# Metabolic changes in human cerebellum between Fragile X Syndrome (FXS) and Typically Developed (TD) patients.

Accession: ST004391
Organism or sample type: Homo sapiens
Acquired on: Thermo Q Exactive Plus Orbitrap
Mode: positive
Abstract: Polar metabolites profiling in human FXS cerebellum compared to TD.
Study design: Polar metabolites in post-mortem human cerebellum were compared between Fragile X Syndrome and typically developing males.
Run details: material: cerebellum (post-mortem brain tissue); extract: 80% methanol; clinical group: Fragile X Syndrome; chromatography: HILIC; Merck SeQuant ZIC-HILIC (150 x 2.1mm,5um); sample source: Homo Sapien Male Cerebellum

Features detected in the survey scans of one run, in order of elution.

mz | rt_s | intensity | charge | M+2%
124.087 | 580 | 4.9e4 | - | -
306.005 | 580 | 3.9e4 | - | -
117.139 | 580 | 2.7e4 | - | -
221.077 | 582 | 7.7e4 | - | -
248.088 | 582 | 4.8e4 | - | -
143.118 | 582 | 3.2e4 | - | -
105.045 | 582 | 3.1e4 | - | -
173.165 | 582 | 2.8e4 | - | -
182.009 | 582 | 2.7e4 | - | -
445.164 | 582 | 2.4e4 | - | -
144.102 | 583 | 6.0e4 | - | -
357.055 | 583 | 5.7e4 | - | -
380.131 | 583 | 3.6e4 | - | -
290.146 | 585 | 1.9e5 | - | -
276.983 | 585 | 1.4e5 | - | -
244.067 | 585 | 9.2e4 | - | -
252.049 | 585 | 6.8e4 | - | -
223.075 | 585 | 6.0e4 | - | -
298.965 | 585 | 5.8e4 | - | -
301.017 | 585 | 2.2e4 | - | -
202.144 | 585 | 2.1e4 | - | -
174.007 | 585 | 1.9e4 | - | -
280.012 | 586 | 1.0e5 | - | -
278.994 | 586 | 7.7e4 | - | -
244.079 | 586 | 4.9e4 | - | -
383.116 | 586 | 4.6e4 | - | -
219.027 | 586 | 4.5e4 | - | -
320.021 | 586 | 4.4e4 | - | -
88.079 | 586 | 3.9e4 | - | -
318.009 | 586 | 3.1e4 | - | -
209.069 | 586 | 2.7e4 | - | -
153.091 | 586 | 2.7e4 | - | -
285.093 | 586 | 2.6e4 | - | -
155.997 | 586 | 2.1e4 | - | -
73.085 | 586 | 1.9e4 | - | -
262.151 | 588 | 1.3e5 | - | -
262.140 | 588 | 8.3e4 | - | -
132.981 | 588 | 5.0e4 | - | -
243.032 | 588 | 3.8e4 | - | -
299.999 | 588 | 3.1e4 | - | -
280.990 | 588 | 3.0e4 | - | -
292.957 | 588 | 2.9e4 | - | -
208.133 | 588 | 2.6e4 | - | -
187.108 | 588 | 2.2e4 | - | -
333.169 | 589 | 1.4e5 | - | -
334.967 | 589 | 1.0e5 | - | -
193.095 | 589 | 5.6e4 | - | -
356.949 | 589 | 5.5e4 | - | -
278.978 | 589 | 5.3e4 | - | -
283.019 | 589 | 4.3e4 | - | -
157.097 | 589 | 3.9e4 | - | -
126.091 | 589 | 3.7e4 | - | -
358.944 | 589 | 3.6e4 | - | -
375.993 | 589 | 3.4e4 | - | -
216.087 | 589 | 3.4e4 | - | -
152.071 | 589 | 3.3e4 | - | -
156.102 | 589 | 3.3e4 | - | -
94.066 | 589 | 3.0e4 | - | -
178.993 | 589 | 2.9e4 | - | -
171.157 | 589 | 2.9e4 | - | -
117.066 | 589 | 2.5e4 | - | -
73.077 | 589 | 2.4e4 | - | -
164.092 | 589 | 2.0e4 | - | -
128.082 | 589 | 2.0e4 | - | -
171.100 | 591 | 3.0e4 | - | -
87.056 | 591 | 2.7e4 | - | -
198.124 | 591 | 2.0e4 | - | -
115.095 | 591 | 1.8e4 | - | -
270.148 | 592 | 2.6e4 | - | -
166.123 | 592 | 2.4e4 | - | -
124.059 | 592 | 2.4e4 | - | -
209.154 | 592 | 2.0e4 | - | -
104.111 | 594 | 1.5e5 | - | -
447.067 | 594 | 1.0e5 | - | -
260.197 | 594 | 1.0e5 | - | -
104.113 | 594 | 8.8e4 | - | -
324.059 | 594 | 5.8e4 | - | -
140.082 | 594 | 4.5e4 | - | -
125.107 | 594 | 4.4e4 | - | -
243.026 | 594 | 3.5e4 | - | -
833.922 | 594 | 2.9e4 | - | -
261.037 | 594 | 2.6e4 | - | -
164.136 | 594 | 2.5e4 | - | -
87.045 | 594 | 2.4e4 | - | -
158.922 | 595 | 5.2e4 | - | -
313.029 | 595 | 4.0e4 | - | -
237.016 | 595 | 3.3e4 | - | -
273.037 | 595 | 2.9e4 | - | -
155.107 | 595 | 2.7e4 | - | -
230.248 | 595 | 2.1e4 | - | -
276.155 | 596 | 8.5e4 | - | -
136.087 | 596 | 2.5e4 | - | -
139.087 | 596 | 2.3e4 | - | -
219.005 | 598 | 5.1e4 | - | -
191.066 | 598 | 3.1e4 | - | -
336.105 | 598 | 3.0e4 | - | -
171.142 | 598 | 3.0e4 | - | -
315.889 | 598 | 2.6e4 | - | -
114.105 | 598 | 2.5e4 | - | -
278.898 | 598 | 2.2e4 | - | -
